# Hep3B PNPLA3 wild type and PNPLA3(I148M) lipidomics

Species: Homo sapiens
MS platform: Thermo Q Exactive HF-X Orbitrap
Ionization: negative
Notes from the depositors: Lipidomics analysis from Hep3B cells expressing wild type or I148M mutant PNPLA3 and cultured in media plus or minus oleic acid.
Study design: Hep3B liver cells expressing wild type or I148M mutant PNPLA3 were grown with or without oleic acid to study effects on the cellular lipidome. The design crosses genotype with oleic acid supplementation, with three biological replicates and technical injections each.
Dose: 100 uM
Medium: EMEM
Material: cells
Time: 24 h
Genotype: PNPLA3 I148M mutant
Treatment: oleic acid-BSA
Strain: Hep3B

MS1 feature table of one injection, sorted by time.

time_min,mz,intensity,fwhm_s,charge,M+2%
13.86,650.5170,6.0e4,28,-,-
13.86,887.5228,4.9e4,7,-,-
13.86,1249.3080,4.9e4,10,1,-
13.86,312.1720,4.8e4,34,-,-
13.86,880.5035,4.6e4,8,-,-
13.86,916.5306,4.1e4,9,1,-
13.87,594.5470,1.6e5,6,1,-
13.87,1014.7098,1.6e5,6,1,20
13.87,848.5425,1.4e5,8,1,-
13.87,662.5347,1.1e5,6,1,-
13.87,645.4491,4.0e4,22,-,-
13.87,1104.7446,3.7e4,6,-,-
13.89,1438.8781,1.4e5,5,1,41
13.90,627.5321,2.0e5,6,1,-
13.90,840.5739,1.8e5,13,1,23
13.90,1176.7622,1.8e5,8,-,-
13.90,1218.7336,8.0e4,6,1,25
13.90,1247.3085,4.8e4,9,-,-
13.90,725.5222,3.6e4,7,-,-
13.92,600.5129,2.2e5,6,1,31
13.92,564.5360,2.2e5,7,1,-
13.92,868.6064,1.4e5,16,1,-
13.92,864.6129,1.3e5,27,-,-
13.92,636.5580,1.0e5,8,1,-
13.92,783.5712,9.9e4,14,1,-
13.92,704.5453,8.9e4,7,1,-
13.92,724.5206,4.5e4,6,-,-
13.93,866.5891,2.0e5,14,1,-
13.95,765.5855,1.3e5,26,-,-
13.95,741.5442,1.1e5,14,-,-
13.98,316.9477,8.8e4,38,-,-
13.98,707.5289,6.5e4,7,-,-
13.98,775.5149,6.4e4,8,-,-
13.98,378.9184,6.1e4,27,-,-
13.99,329.0325,2.1e5,34,-,-
13.99,384.9353,1.5e5,24,-,-
13.99,228.9054,1.2e5,20,-,-
13.99,232.9863,9.9e4,29,-,-
13.99,264.9343,7.4e4,48,-,-
13.99,1050.6767,7.2e4,7,1,-
